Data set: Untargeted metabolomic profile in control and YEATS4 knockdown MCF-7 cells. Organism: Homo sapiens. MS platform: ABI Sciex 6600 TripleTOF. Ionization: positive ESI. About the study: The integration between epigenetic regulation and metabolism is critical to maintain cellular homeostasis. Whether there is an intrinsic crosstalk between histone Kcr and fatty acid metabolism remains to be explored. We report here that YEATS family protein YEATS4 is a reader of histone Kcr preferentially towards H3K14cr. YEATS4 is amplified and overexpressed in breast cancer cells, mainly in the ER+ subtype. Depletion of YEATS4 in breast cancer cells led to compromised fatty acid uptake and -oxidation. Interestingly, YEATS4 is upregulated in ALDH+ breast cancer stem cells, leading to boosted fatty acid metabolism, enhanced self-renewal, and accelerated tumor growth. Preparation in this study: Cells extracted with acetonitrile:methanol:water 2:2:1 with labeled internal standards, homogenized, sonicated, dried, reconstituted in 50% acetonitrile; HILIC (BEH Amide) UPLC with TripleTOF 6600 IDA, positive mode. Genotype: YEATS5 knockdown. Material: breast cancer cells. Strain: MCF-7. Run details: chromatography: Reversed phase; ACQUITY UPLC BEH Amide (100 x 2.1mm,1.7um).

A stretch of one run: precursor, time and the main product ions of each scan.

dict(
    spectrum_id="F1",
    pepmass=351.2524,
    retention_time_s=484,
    ms2={351.2534: 100, 76.0218: 40, 66.8932: 20, 84.0844: 20, 88.0437: 20, 109.0728: 20, 112.0534: 20, 136.0672: 20, 137.0723: 20, 187.0853: 20, 205.0149: 20, 273.1194: 20, 309.2221: 20, 190.0108: 17, 193.0429: 17, 194.8317: 17, 195.1202: 17, 197.2126: 17, 197.9257: 17, 199.0483: 17, 200.0588: 17, 203.1798: 17, 212.1122: 17, 212.9276: 17, 213.8226: 17, 214.2297: 17, 220.8230: 17, 221.0423: 17}
)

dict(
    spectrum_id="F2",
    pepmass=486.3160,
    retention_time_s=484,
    ms2={353.2607: 100, 84.0856: 60, 128.1132: 40, 184.0852: 40, 351.2534: 40, 73.0277: 20, 223.2290: 20, 274.0609: 20, 291.0154: 20, 297.8397: 20, 352.2550: 20, 357.0746: 20, 360.6741: 20, 370.2545: 20, 371.2774: 20, 413.2448: 20, 471.4848: 20, 484.7877: 20, 336.0500: 17, 337.7577: 17, 338.0677: 17, 339.1435: 17, 343.0212: 17, 343.2112: 17, 345.7597: 17, 346.9078: 17, 348.1497: 17, 360.9597: 17}
)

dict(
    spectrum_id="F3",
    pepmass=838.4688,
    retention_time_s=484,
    ms2={838.4753: 100, 486.3082: 84, 70.0644: 26, 86.0976: 26, 545.7729: 26, 687.9288: 26, 688.1831: 26, 711.3694: 26, 738.9153: 26, 174.2107: 13, 200.1125: 13, 288.1217: 13, 331.0476: 13, 343.2112: 13, 361.1333: 13, 368.2939: 13, 459.2249: 13, 464.7074: 13, 480.2220: 13, 484.2216: 13, 487.0585: 13, 505.1885: 13, 546.2688: 13, 610.4327: 13, 620.3093: 13, 641.0471: 13, 659.4128: 13, 659.6366: 13}
)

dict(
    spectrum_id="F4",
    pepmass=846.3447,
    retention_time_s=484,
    ms2={325.1241: 100, 487.1826: 30, 649.2643: 12, 838.4835: 12, 72.0796: 8, 86.0989: 8, 127.0417: 8, 145.0534: 8, 163.0632: 8, 289.0982: 8, 659.9218: 8, 716.2130: 8, 838.6829: 8, 840.8576: 8, 166.0866: 4, 170.1501: 4, 201.0898: 4, 241.0844: 4, 276.1214: 4, 343.1097: 4, 366.1340: 4, 446.9394: 4, 601.0420: 4, 605.3358: 4, 609.6379: 4, 659.3082: 4, 660.1456: 4, 667.2709: 4}
)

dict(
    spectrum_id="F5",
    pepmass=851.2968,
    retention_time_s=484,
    ms2={851.2939: 100, 184.0795: 7, 70.0714: 4, 72.0844: 4, 136.0803: 4, 367.1593: 4, 487.1794: 4, 634.3361: 4, 846.3560: 4, 848.6962: 4, 186.8508: 2, 210.9103: 2, 247.8588: 2, 261.1188: 2, 295.1801: 2, 300.1702: 2, 311.1354: 2, 324.7847: 2, 325.1292: 2, 325.2787: 2, 334.7195: 2, 528.7821: 2, 530.0885: 2, 530.4671: 2, 535.2555: 2, 538.3683: 2, 543.4608: 2, 555.2828: 2}
)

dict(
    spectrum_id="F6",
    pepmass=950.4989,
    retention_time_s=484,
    ms2={950.4940: 100, 384.1662: 41, 851.2775: 41, 204.1003: 31, 222.1113: 31, 770.2455: 31, 932.2719: 31, 70.0644: 20, 168.0685: 20, 184.0776: 20, 405.0975: 20, 546.2195: 20, 567.1417: 20, 748.3775: 20, 752.5471: 20, 851.4538: 20, 863.0162: 20, 941.2316: 20, 941.7447: 20, 945.9890: 20, 240.1688: 10, 320.1663: 10, 514.8878: 10, 519.7753: 10, 525.2493: 10, 680.8624: 10, 681.5776: 10, 717.1837: 10}
)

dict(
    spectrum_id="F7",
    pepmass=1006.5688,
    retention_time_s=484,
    ms2={1006.5664: 100, 954.5929: 28, 911.9286: 14, 950.2601: 14, 950.3943: 14, 950.5200: 14, 1003.1450: 14, 545.7664: 9, 546.2524: 9, 613.1859: 9, 863.9371: 9, 916.5690: 9, 950.6630: 9, 950.8190: 9, 950.9664: 9, 969.9733: 9, 970.4548: 9, 985.3090: 9, 999.3651: 9, 1002.9669: 9, 1003.3631: 9, 1003.5679: 9, 193.1405: 5, 216.2110: 5, 229.0471: 5, 231.2388: 5, 556.6513: 5, 572.5833: 5}
)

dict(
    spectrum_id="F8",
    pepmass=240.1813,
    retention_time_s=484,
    ms2={240.1797: 100, 73.0301: 66, 98.9777: 33, 180.9808: 33, 42.0151: 17, 44.0356: 17, 45.0363: 17, 54.0257: 17, 58.0705: 17, 70.9636: 17, 84.0818: 17, 86.0337: 17, 88.0700: 17, 89.0646: 17, 99.9841: 17, 105.0710: 17, 112.0668: 17, 120.9453: 17, 121.0937: 17, 122.0715: 17, 128.0973: 17, 136.9292: 17, 138.9660: 17, 149.0755: 17, 156.8707: 17, 161.8129: 17, 162.9537: 17, 166.0359: 17}
)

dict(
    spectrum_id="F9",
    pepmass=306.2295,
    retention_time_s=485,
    ms2={184.0795: 100, 306.2267: 26, 76.0414: 21, 84.0444: 21, 86.1015: 21, 125.0018: 16, 130.0548: 16, 177.0435: 16, 186.0314: 16, 44.0515: 10, 58.0672: 10, 104.1123: 10, 113.0404: 10, 140.0234: 10, 240.1840: 10, 243.0545: 10, 261.1688: 10, 270.1985: 10, 45.0391: 5, 58.9962: 5, 115.0711: 5, 116.0198: 5, 126.0931: 5, 127.8540: 5, 128.1132: 5, 139.0489: 5, 146.9077: 5, 150.1034: 5}
)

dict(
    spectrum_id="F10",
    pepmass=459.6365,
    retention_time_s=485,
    ms2={130.0516: 100, 179.0538: 64, 210.0235: 64, 231.0572: 64, 76.0426: 48, 84.0470: 48, 177.0379: 48, 308.1085: 48, 86.1002: 32, 153.0778: 32, 173.0921: 32, 184.0738: 32, 185.0551: 32, 199.0761: 32, 211.0308: 32, 229.0343: 32, 233.0696: 32, 243.0545: 32, 245.0590: 32, 257.0808: 32, 288.0835: 32, 413.7278: 32, 138.9677: 16, 141.0697: 16, 157.0080: 16, 158.0293: 16, 162.0257: 16, 163.0865: 16}
)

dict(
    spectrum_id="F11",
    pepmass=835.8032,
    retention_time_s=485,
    ms2={86.0976: 100, 835.8079: 100, 546.2787: 75, 659.9073: 75, 660.1637: 75, 688.1794: 75, 769.4812: 75, 769.7230: 75, 803.1659: 75, 44.0505: 50, 70.0667: 50, 101.0832: 50, 169.1031: 50, 213.0937: 50, 227.1940: 50, 383.2440: 50, 435.6619: 50, 443.2776: 50, 455.2462: 50, 486.7887: 50, 534.8264: 50, 545.7828: 50, 561.0667: 50, 584.2949: 50, 631.4052: 50, 688.4485: 50, 716.4575: 50, 716.7058: 50}
)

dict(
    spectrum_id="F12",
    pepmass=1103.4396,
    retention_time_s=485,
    ms2={1103.4465: 100, 180.0952: 55, 325.1292: 19, 487.1888: 19, 97.8956: 13, 618.0537: 13, 846.2047: 13, 846.4622: 13, 1010.5788: 13, 1027.1631: 13, 185.0896: 6, 223.0842: 6, 233.1941: 6, 289.1149: 6, 374.0012: 6, 470.3107: 6, 479.3262: 6, 498.1783: 6, 508.9354: 6, 623.8741: 6, 736.8652: 6, 740.5627: 6, 763.3767: 6, 764.5187: 6, 793.9918: 6, 794.4077: 6, 812.0922: 6, 834.4636: 6}
)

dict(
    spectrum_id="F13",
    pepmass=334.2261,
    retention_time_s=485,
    ms2={306.2336: 100, 147.0829: 21, 256.9858: 21, 58.0672: 10, 70.0654: 10, 86.1027: 10, 97.0325: 10, 98.9873: 10, 128.1082: 10, 136.9372: 10, 146.0315: 10, 234.9180: 10, 275.0687: 10, 298.9000: 10, 72.9616: 5, 100.1147: 5, 104.8491: 5, 110.0774: 5, 118.0263: 5, 119.0914: 5, 120.0087: 5, 121.0564: 5, 124.0622: 5, 126.0692: 5, 127.8348: 5, 136.0637: 5, 138.9327: 5, 156.1232: 5}
)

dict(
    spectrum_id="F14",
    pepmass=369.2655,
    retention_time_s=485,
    ms2={184.0811: 100, 369.2675: 90, 241.1626: 43, 186.0867: 38, 84.0855: 26, 104.1093: 20, 106.1149: 15, 306.2361: 15, 58.0661: 10, 70.0666: 10, 86.1040: 10, 87.1006: 10, 116.1089: 10, 136.0653: 10, 185.0912: 10, 60.0827: 5, 74.0980: 5, 79.0397: 5, 105.1068: 5, 114.0360: 5, 123.0499: 5, 125.0079: 5, 128.1225: 5, 145.1683: 5, 162.9696: 5, 170.0673: 5, 175.1261: 5, 178.0900: 5}
)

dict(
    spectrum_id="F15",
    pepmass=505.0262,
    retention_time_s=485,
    ms2={247.1044: 100, 184.0830: 36, 428.0212: 36, 487.0918: 36, 86.0988: 24, 104.1079: 24, 190.0783: 24, 369.2729: 24, 486.9832: 24, 47.0588: 12, 98.0374: 12, 111.9060: 12, 114.9985: 12, 136.0686: 12, 152.1677: 12, 172.8922: 12, 176.0572: 12, 180.7896: 12, 186.0810: 12, 189.2383: 12, 206.0582: 12, 228.2179: 12, 229.0871: 12, 234.2464: 12, 243.0519: 12, 307.9502: 12, 339.1378: 12, 363.8914: 12}
)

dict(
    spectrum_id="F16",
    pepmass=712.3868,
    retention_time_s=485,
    ms2={712.3882: 100, 129.1075: 4, 243.1549: 3, 707.0493: 3, 86.0975: 2, 184.0754: 2, 677.7039: 2, 706.7130: 2, 710.1993: 2, 70.0678: 1, 84.0829: 1, 108.0447: 1, 130.0498: 1, 169.1065: 1, 204.0940: 1, 226.1252: 1, 386.8753: 1, 537.4874: 1, 635.3619: 1, 669.6898: 1, 670.0208: 1, 670.3555: 1, 677.3746: 1, 706.3805: 1, 339.1870: 1, 340.0624: 1, 342.6511: 1, 343.1248: 1}
)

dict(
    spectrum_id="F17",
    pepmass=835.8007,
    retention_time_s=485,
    ms2={712.7220: 100, 712.3807: 97, 86.1014: 59, 70.0654: 58, 84.0443: 30, 187.0753: 30, 346.1329: 30, 716.4451: 30, 835.7902: 30, 120.0857: 23, 437.7581: 23, 514.2876: 23, 545.7654: 23, 603.3102: 23, 741.4681: 23, 146.0960: 15, 148.0646: 15, 274.1349: 15, 300.1380: 15, 301.1298: 15, 342.2142: 15, 401.2168: 15, 481.4662: 15, 546.7805: 15, 583.3092: 15, 632.6690: 15, 659.6608: 15, 714.8698: 15}
)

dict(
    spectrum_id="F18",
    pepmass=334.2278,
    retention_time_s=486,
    ms2={306.2336: 100, 147.0863: 75, 128.1098: 50, 80.0764: 25, 103.9946: 25, 104.1136: 25, 184.0868: 25, 212.2428: 25, 256.9745: 25, 298.8903: 25, 191.0755: 21, 193.2340: 21, 195.1415: 21, 195.8803: 21, 197.7889: 21, 204.1161: 21, 208.7602: 21, 213.8777: 21, 217.1230: 21, 218.9470: 21, 219.1654: 21, 231.8971: 21, 234.0529: 21, 234.1669: 21, 236.7547: 21, 237.2306: 21, 238.0496: 21, 242.8547: 21}
)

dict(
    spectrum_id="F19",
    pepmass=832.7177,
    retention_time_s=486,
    ms2={84.0456: 100, 101.0717: 100, 70.0678: 67, 86.1027: 67, 102.0617: 67, 114.0600: 67, 120.0842: 67, 187.0811: 67, 215.1478: 67, 301.1322: 67, 306.2336: 67, 347.1690: 67, 413.2155: 67, 735.0568: 67, 137.0490: 33, 148.0680: 33, 159.0855: 33, 171.0842: 33, 172.9717: 33, 184.0754: 33, 188.0859: 33, 300.1332: 33, 414.2075: 33, 415.0517: 33, 427.0042: 33, 503.1018: 33, 514.2812: 33, 608.8841: 33}
)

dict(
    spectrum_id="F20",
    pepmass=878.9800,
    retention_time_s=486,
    ms2={86.0988: 100, 300.1307: 87, 187.0811: 53, 148.0646: 42, 413.2155: 42, 70.0666: 32, 84.0456: 32, 833.1271: 32, 74.0617: 21, 102.0546: 21, 114.0615: 21, 130.0498: 21, 243.1045: 21, 258.1202: 21, 347.1769: 21, 356.2088: 21, 554.2722: 21, 727.7177: 21, 746.4629: 21, 821.7593: 21, 832.8269: 21, 873.1511: 21, 875.1123: 21, 259.1056: 11, 330.1476: 11, 359.1324: 11, 371.2064: 11, 373.1857: 11}
)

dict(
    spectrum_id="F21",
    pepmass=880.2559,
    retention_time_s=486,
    ms2={86.0975: 100, 300.1380: 83, 114.0540: 73, 120.0842: 59, 148.0629: 59, 70.0678: 44, 102.0561: 44, 187.0811: 44, 215.1457: 44, 413.2213: 44, 514.2844: 44, 72.0831: 29, 87.0979: 29, 141.0695: 29, 159.0837: 29, 170.0526: 29, 171.0860: 29, 207.1228: 29, 258.1157: 29, 276.1303: 29, 301.1420: 29, 315.1712: 29, 347.1612: 29, 401.2168: 29, 414.2332: 29, 654.7394: 29, 735.4532: 29, 758.4134: 29}
)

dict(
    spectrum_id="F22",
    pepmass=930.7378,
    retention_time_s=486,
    ms2={300.1307: 100, 86.0975: 94, 187.0773: 92, 148.0629: 76, 514.2717: 63, 102.0575: 58, 70.0690: 46, 114.0585: 46, 200.1102: 46, 413.2270: 46, 120.0842: 35, 171.0842: 35, 130.0530: 23, 159.0872: 23, 172.0764: 23, 184.0716: 23, 188.0839: 23, 203.1174: 23, 259.1124: 23, 272.1374: 23, 329.1627: 23, 347.1664: 23, 360.1399: 23, 367.1937: 23, 401.2365: 23, 515.2824: 23, 671.0143: 23, 722.3744: 23}
)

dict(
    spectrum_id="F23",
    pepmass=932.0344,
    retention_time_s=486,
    ms2={86.1001: 100, 187.0811: 71, 300.1307: 71, 413.2127: 57, 120.0842: 43, 148.0646: 43, 514.2653: 43, 44.0533: 29, 70.0666: 29, 102.0546: 29, 114.0615: 29, 171.0823: 29, 272.1351: 29, 347.1638: 29, 401.2168: 29, 414.2218: 29, 516.2751: 29, 741.3763: 29, 742.3563: 29, 747.4116: 29, 834.2186: 29, 847.4465: 29, 905.9698: 29, 906.4606: 29, 916.9887: 29, 919.4459: 29, 925.2036: 29, 927.2180: 29}
)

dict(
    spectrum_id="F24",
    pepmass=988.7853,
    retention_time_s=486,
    ms2={300.1307: 100, 514.2685: 85, 187.0773: 68, 413.2270: 54, 148.0629: 41, 956.5158: 41, 72.0819: 27, 86.0623: 27, 102.0589: 27, 114.0615: 27, 120.0842: 27, 149.0735: 27, 170.0453: 27, 171.0786: 27, 215.1478: 27, 330.1451: 27, 348.1674: 27, 401.2112: 27, 689.8420: 27, 731.1262: 27, 785.0660: 27, 850.7513: 27, 917.6910: 27, 941.9156: 27, 943.4518: 27, 963.1557: 27, 980.4212: 27, 981.8475: 27}
)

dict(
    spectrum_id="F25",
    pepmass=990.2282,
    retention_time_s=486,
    ms2={187.0792: 100, 300.1356: 80, 148.0646: 60, 413.2127: 60, 514.2717: 60, 957.5245: 60, 987.7838: 60, 86.0962: 40, 114.0600: 40, 171.0768: 40, 276.1303: 40, 385.2213: 40, 414.2303: 40, 634.0837: 40, 690.0967: 40, 747.3655: 40, 828.4484: 40, 842.7563: 40, 886.7960: 40, 907.4849: 40, 919.4672: 40, 943.4863: 40, 956.5245: 40, 957.2070: 40, 957.8724: 40, 978.3541: 40, 981.6361: 40, 984.7913: 40}
)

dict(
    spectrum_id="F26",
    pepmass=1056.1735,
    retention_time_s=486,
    ms2={1056.1627: 100, 148.0611: 13, 300.1380: 13, 918.4745: 13, 990.0952: 13, 187.0773: 9, 290.2889: 9, 347.1769: 9, 413.2127: 9, 514.2780: 9, 987.8412: 9, 988.9678: 9, 989.0872: 9, 989.2375: 9, 990.1969: 9, 1020.6138: 9, 1021.6917: 9, 1023.7636: 9, 1027.1479: 9, 1028.5447: 9, 1047.3026: 9, 1048.7676: 9, 1053.6294: 9, 397.8908: 4, 408.3477: 4, 789.6997: 4, 900.1755: 4, 900.4285: 4}
)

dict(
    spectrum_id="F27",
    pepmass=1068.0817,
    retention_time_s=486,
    ms2={1068.0894: 100, 184.0773: 43, 1054.8477: 43, 1055.9663: 43, 1056.1124: 43, 208.9288: 28, 467.2488: 28, 1055.0166: 28, 1055.1855: 28, 1056.3728: 28, 1056.5464: 28, 1057.0991: 28, 91.0530: 14, 196.7941: 14, 295.9407: 14, 300.1210: 14, 341.7802: 14, 392.1619: 14, 413.2070: 14, 503.2405: 14, 566.8830: 14, 596.7934: 14, 616.2546: 14, 753.0509: 14, 894.8958: 14, 900.4918: 14, 932.8325: 14, 1007.9117: 14}
)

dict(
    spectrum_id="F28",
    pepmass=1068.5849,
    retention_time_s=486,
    ms2={184.0868: 100, 360.3986: 100, 1054.9528: 100, 1056.1581: 100, 1056.3682: 100, 64.0593: 50, 185.0778: 50, 293.0202: 50, 317.2029: 50, 328.1334: 50, 393.7638: 50, 404.0594: 50, 425.1245: 50, 428.0096: 50, 433.8912: 50, 466.0254: 50, 487.1755: 50, 514.2079: 50, 530.0358: 50, 565.1511: 50, 677.0272: 50, 698.8965: 50, 867.4048: 50, 1023.8311: 50, 1037.5833: 50, 1041.9608: 50, 1051.0626: 50, 1053.9579: 50}
)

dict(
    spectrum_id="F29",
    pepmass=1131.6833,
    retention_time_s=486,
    ms2={1056.2357: 100, 1055.7837: 67, 1056.9210: 67, 1068.5854: 67, 1068.7509: 67, 1078.3517: 67, 1101.1537: 67, 1128.4626: 67, 300.1526: 33, 343.1430: 33, 347.1664: 33, 413.2127: 33, 514.2493: 33, 536.2435: 33, 556.2526: 33, 635.1848: 33, 687.9239: 33, 768.8212: 33, 769.9478: 33, 775.7261: 33, 813.6175: 33, 849.7309: 33, 851.4278: 33, 943.9094: 33, 1021.4985: 33, 1026.9182: 33, 1030.4385: 33, 1035.0497: 33}
)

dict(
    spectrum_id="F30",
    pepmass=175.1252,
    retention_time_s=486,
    ms2={70.0678: 100, 60.0576: 9}
)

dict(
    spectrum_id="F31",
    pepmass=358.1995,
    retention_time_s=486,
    ms2={184.0811: 100, 70.0689: 54, 60.0576: 11, 127.0415: 10, 86.1001: 6, 98.9887: 6, 116.0756: 5, 125.0048: 5, 130.1027: 5, 175.1317: 5}
)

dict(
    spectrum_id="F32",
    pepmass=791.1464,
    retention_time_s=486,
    ms2={70.0666: 100, 184.0735: 76, 84.0481: 32, 86.1001: 32, 148.0629: 32, 102.0546: 22, 114.0600: 22, 175.1242: 22, 187.0792: 22, 258.1202: 22, 259.1079: 22, 300.1380: 22, 405.1902: 22, 565.3014: 22, 767.7266: 22, 786.4054: 22, 186.1308: 11, 188.1533: 11, 200.1082: 11, 213.0892: 11, 214.0833: 11, 218.9324: 11, 225.0170: 11, 241.0949: 11, 373.1748: 11, 386.2232: 11, 400.4937: 11, 401.2422: 11}
)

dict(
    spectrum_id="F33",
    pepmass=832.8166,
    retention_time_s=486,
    ms2={86.0988: 100, 300.1307: 81, 70.0678: 46, 84.0469: 46, 187.0753: 46, 44.0514: 23, 114.0570: 23, 120.0842: 23, 148.0731: 23, 258.1202: 23, 272.1374: 23, 347.1690: 23, 637.1414: 23, 735.0378: 23, 741.0472: 23, 747.4308: 23, 770.7201: 23, 813.9622: 23, 259.1192: 12, 281.0539: 12, 281.8555: 12, 285.1114: 12, 287.1225: 12, 330.1221: 12, 341.1335: 12, 348.0861: 12, 386.1845: 12, 527.2957: 12}
)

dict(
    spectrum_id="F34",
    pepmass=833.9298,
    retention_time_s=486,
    ms2={86.0988: 100, 148.0663: 64, 70.0689: 56, 84.0469: 53, 101.0745: 49, 300.1307: 40, 114.0585: 32, 102.0603: 24, 187.0850: 24, 200.1102: 24, 413.2155: 24, 697.3295: 24, 44.0495: 16, 96.0480: 16, 120.0842: 16, 159.0855: 16, 184.0830: 16, 258.1225: 16, 259.1101: 16, 272.1258: 16, 276.1349: 16, 355.1618: 16, 374.1881: 16, 401.2084: 16, 514.2812: 16, 550.2858: 16, 588.3162: 16, 690.0192: 16}
)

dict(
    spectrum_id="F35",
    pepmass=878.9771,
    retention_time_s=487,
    ms2={187.0792: 100, 86.0988: 93, 84.0469: 59, 413.2241: 47, 300.1356: 41, 148.0663: 37, 70.0689: 31, 120.0857: 31, 514.2812: 31, 102.0603: 24, 114.0585: 24, 171.0805: 24, 130.0546: 18, 330.1604: 18, 347.1717: 18, 101.0745: 12, 115.0905: 12, 159.0819: 12, 170.0508: 12, 200.1042: 12, 215.1498: 12, 228.1436: 12, 259.1101: 12, 276.1233: 12, 301.1273: 12, 401.2168: 12, 402.2252: 12, 414.2132: 12}
)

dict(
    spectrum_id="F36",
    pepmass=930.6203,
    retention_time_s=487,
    ms2={300.1307: 100, 114.0600: 100, 187.0734: 99, 86.0988: 95, 413.2155: 69, 148.0646: 62, 102.0603: 52, 514.2621: 52, 84.0469: 41, 347.1638: 41, 70.0666: 31, 120.0857: 31, 171.0768: 31, 401.2168: 31, 130.0546: 21, 159.0855: 21, 188.0782: 21, 215.1560: 21, 226.1378: 21, 258.1202: 21, 259.0943: 21, 272.1350: 21, 276.1302: 21, 301.1444: 21, 330.1374: 21, 671.3274: 21, 684.8458: 21, 701.3991: 21}
)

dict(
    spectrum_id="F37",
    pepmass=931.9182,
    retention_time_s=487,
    ms2={187.0830: 100, 300.1331: 95, 86.0975: 80, 148.0680: 64, 114.0555: 59, 102.0561: 50, 171.0805: 50, 347.1664: 50, 413.2213: 30, 514.2589: 30, 920.0638: 30, 927.0725: 30, 70.0701: 20, 84.0469: 20, 87.1006: 20, 101.0731: 20, 188.0801: 20, 207.1227: 20, 215.1477: 20, 226.1357: 20, 258.1135: 20, 259.1034: 20, 272.1374: 20, 515.2792: 20, 718.6247: 20, 728.0513: 20, 732.7078: 20, 747.7074: 20}
)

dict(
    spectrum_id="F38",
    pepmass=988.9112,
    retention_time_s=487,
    ms2={86.0988: 100, 956.5288: 83, 300.1234: 81, 187.0850: 48, 114.0570: 39, 347.1743: 39, 70.0678: 29, 102.0561: 29, 171.0768: 29, 244.0959: 29, 320.2110: 29, 413.2355: 29, 414.2303: 29, 470.2428: 29, 514.2716: 29, 72.0831: 19, 120.0857: 19, 129.1091: 19, 141.0728: 19, 184.0849: 19, 215.1477: 19, 272.1235: 19, 319.2109: 19, 401.2196: 19, 515.2792: 19, 516.2782: 19, 712.3807: 19, 746.3784: 19}
)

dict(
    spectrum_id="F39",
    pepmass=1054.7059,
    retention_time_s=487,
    ms2={514.2621: 100, 413.2270: 91, 1054.7017: 82, 300.1331: 66, 187.0792: 49, 44.0505: 33, 86.0610: 33, 148.0663: 33, 152.1279: 33, 184.0868: 33, 204.0919: 33, 301.1322: 33, 319.2109: 33, 357.1669: 33, 402.2280: 33, 709.3381: 33, 787.3870: 33, 939.7990: 33, 955.4990: 33, 956.4897: 33, 956.9983: 33, 978.3540: 33, 1007.0151: 33, 1019.3571: 33, 1024.4786: 33, 1024.9150: 33, 1025.8151: 33, 1025.9727: 33}
)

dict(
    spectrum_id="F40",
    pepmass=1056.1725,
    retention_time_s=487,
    ms2={1056.1626: 100, 300.1234: 13, 1053.4469: 13, 1053.5654: 13, 1053.8574: 13, 1054.5374: 13, 159.0819: 9, 187.0734: 9, 347.1664: 9, 413.2270: 9, 414.2189: 9, 514.2844: 9, 907.4425: 9, 1037.0310: 9, 1053.1094: 9, 1053.7069: 9, 1054.0216: 9, 1054.6469: 9, 272.1374: 4, 276.1326: 4, 381.0894: 4, 411.1982: 4, 439.2442: 4, 462.7727: 4, 470.2459: 4, 473.4146: 4, 485.1397: 4, 984.9501: 4}
)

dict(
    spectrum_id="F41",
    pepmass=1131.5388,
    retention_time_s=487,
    ms2={274.1488: 100, 1056.1672: 100, 1055.9753: 80, 1056.3088: 60, 1056.4504: 60, 70.0654: 40, 101.0703: 40, 148.0629: 40, 300.1283: 40, 880.1375: 40, 1053.6384: 40, 1054.7747: 40, 1054.9025: 40, 1100.8179: 40, 1108.8291: 40, 1116.3387: 40, 1128.0803: 40, 272.1304: 20, 300.2379: 20, 302.1061: 20, 429.5083: 20, 563.7520: 20, 1015.9857: 20, 1050.2882: 20, 1051.8965: 20, 1052.7400: 20, 1066.0876: 20, 1068.2684: 20}
)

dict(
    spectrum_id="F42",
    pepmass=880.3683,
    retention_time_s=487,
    ms2={86.1014: 100, 148.0629: 80, 187.0850: 80, 300.1307: 80, 70.0725: 60, 102.0603: 60, 114.0600: 60, 120.0842: 60, 413.2241: 60, 514.2716: 60, 84.0456: 40, 101.0760: 40, 141.0728: 40, 159.0819: 40, 171.0823: 40, 301.1493: 40, 302.1134: 40, 347.1743: 40, 401.2253: 40, 515.2824: 40, 656.5854: 40, 733.3851: 40, 747.9726: 40, 757.9993: 40, 810.4617: 40, 310.1317: 20, 314.1117: 20, 571.2648: 20}
)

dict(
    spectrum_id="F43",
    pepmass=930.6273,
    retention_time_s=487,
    ms2={148.0646: 100, 187.0811: 76, 300.1307: 76, 514.2716: 76, 102.0575: 61, 114.0600: 61, 86.0975: 46, 301.1322: 46, 401.2140: 46, 413.2298: 46, 44.0523: 30, 84.0481: 30, 171.0860: 30, 200.1062: 30, 272.1327: 30, 312.1346: 30, 347.1664: 30, 385.2130: 30, 402.2309: 30, 414.2217: 30, 637.6559: 30, 684.3310: 30, 735.0378: 30, 741.0396: 30, 771.8598: 30, 803.7581: 30, 821.7391: 30, 853.2249: 30}
)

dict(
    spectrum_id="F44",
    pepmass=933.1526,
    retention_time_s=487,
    ms2={86.0962: 100, 114.0570: 100, 148.0646: 100, 187.0734: 100, 300.1283: 100, 745.8793: 75, 70.0678: 50, 71.0665: 50, 72.0819: 50, 84.0481: 50, 87.1006: 50, 102.0589: 50, 104.0548: 50, 120.0842: 50, 229.0807: 50, 347.1743: 50, 401.2337: 50, 413.2241: 50, 470.1697: 50, 514.2780: 50, 709.3568: 50, 741.3801: 50, 752.0485: 50, 899.4967: 50, 906.9727: 50, 927.1923: 50, 357.1616: 25, 358.1583: 25}
)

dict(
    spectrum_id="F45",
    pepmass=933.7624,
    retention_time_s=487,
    ms2={72.0843: 100, 86.1001: 75, 114.0555: 47, 120.0857: 47, 357.1590: 47, 102.0589: 35, 136.0751: 35, 244.0981: 35, 259.0966: 35, 319.2084: 35, 450.2575: 35, 470.2489: 35, 581.2947: 35, 709.3867: 35, 710.3640: 35, 56.0502: 23, 70.0654: 23, 101.0816: 23, 127.0542: 23, 159.0766: 23, 172.0838: 23, 187.0830: 23, 218.1554: 23, 219.0884: 23, 227.1089: 23, 229.0828: 23, 246.1157: 23, 260.1087: 23}
)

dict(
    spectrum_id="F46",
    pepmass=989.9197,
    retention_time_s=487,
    ms2={86.0975: 100, 957.1940: 100, 72.0819: 74, 120.0842: 53, 957.5461: 52, 300.1356: 46, 244.1003: 42, 319.2109: 42, 413.2184: 42, 470.2428: 42, 709.3680: 42, 114.0585: 34, 187.0773: 34, 357.1590: 34, 358.1477: 34, 44.0505: 25, 229.0892: 25, 272.1304: 25, 514.2684: 25, 515.2665: 25, 571.3051: 25, 710.3678: 25, 956.8722: 25, 978.4771: 25, 259.1011: 17, 301.1322: 17, 320.2135: 17, 333.2780: 17}
)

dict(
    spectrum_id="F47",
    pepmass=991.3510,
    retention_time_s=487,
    ms2={86.1001: 100, 187.0792: 100, 470.2428: 100, 72.0855: 75, 84.0494: 75, 120.0826: 75, 229.0871: 75, 244.1069: 75, 300.1404: 75, 357.1563: 75, 413.2098: 75, 450.2575: 75, 514.2684: 75, 924.8145: 75, 955.4860: 75, 70.0631: 50, 114.0585: 50, 148.0680: 50, 276.1326: 50, 288.0949: 50, 319.2059: 50, 358.1689: 50, 375.2328: 50, 385.2158: 50, 401.1802: 50, 709.3568: 50, 710.3903: 50, 743.3560: 50}
)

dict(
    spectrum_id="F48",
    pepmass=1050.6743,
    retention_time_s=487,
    ms2={86.0988: 100, 244.1047: 80, 319.2184: 80, 72.0831: 60, 404.7263: 60, 442.2448: 60, 470.2398: 60, 710.3640: 60, 956.4854: 60, 990.3914: 60, 991.2850: 60, 114.0570: 40, 159.0766: 40, 184.0811: 40, 294.1302: 40, 357.1616: 40, 359.1937: 40, 423.1852: 40, 451.2660: 40, 471.2460: 40, 571.2883: 40, 573.3021: 40, 709.3793: 40, 711.3720: 40, 955.5294: 40, 967.1375: 40, 972.3191: 40, 972.7136: 40}
)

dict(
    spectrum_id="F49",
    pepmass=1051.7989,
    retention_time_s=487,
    ms2={72.0819: 100, 1051.8008: 100, 319.2159: 80, 357.1616: 80, 470.2398: 80, 86.0975: 60, 102.0589: 60, 120.0826: 60, 244.1003: 60, 682.3251: 60, 745.8870: 60, 1047.9030: 60, 147.1187: 40, 172.0690: 40, 197.1432: 40, 218.1637: 40, 226.0913: 40, 229.0892: 40, 246.1135: 40, 314.1864: 40, 471.2491: 40, 686.3251: 40, 688.3294: 40, 709.3718: 40, 731.3199: 40, 808.4265: 40, 955.4990: 40, 962.3533: 40}
)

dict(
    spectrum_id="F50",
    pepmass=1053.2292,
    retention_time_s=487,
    ms2={1050.7437: 100, 319.2134: 80, 86.0975: 60, 244.1003: 60, 470.2489: 60, 1051.0580: 60, 103.0609: 40, 171.1191: 40, 320.2211: 40, 357.1351: 40, 450.2575: 40, 571.2916: 40, 907.0911: 40, 955.4816: 40, 956.5027: 40, 966.9452: 40, 974.5071: 40, 994.9388: 40, 1004.5325: 40, 1012.3515: 40, 1033.7118: 40, 1038.3257: 40, 1038.5341: 40, 1048.8995: 40, 1049.5277: 40, 1049.7964: 40, 1049.9147: 40, 1050.3474: 40}
)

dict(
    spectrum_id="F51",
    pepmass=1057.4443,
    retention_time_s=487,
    ms2={1057.4327: 100, 319.2109: 22, 1053.1777: 22, 86.0962: 15, 102.0589: 15, 184.0868: 15, 709.3605: 15, 844.4054: 15, 944.4966: 15, 1030.5918: 15, 1050.6071: 15, 1050.9351: 15, 1051.9056: 15, 1052.9817: 15, 1053.3419: 15, 1053.5472: 15, 1054.0581: 15, 1055.5507: 15, 1055.8429: 15, 300.1259: 7, 358.1424: 7, 374.1473: 7, 401.2281: 7, 791.1260: 7, 852.6666: 7, 859.4307: 7, 861.4218: 7, 1011.4663: 7}
)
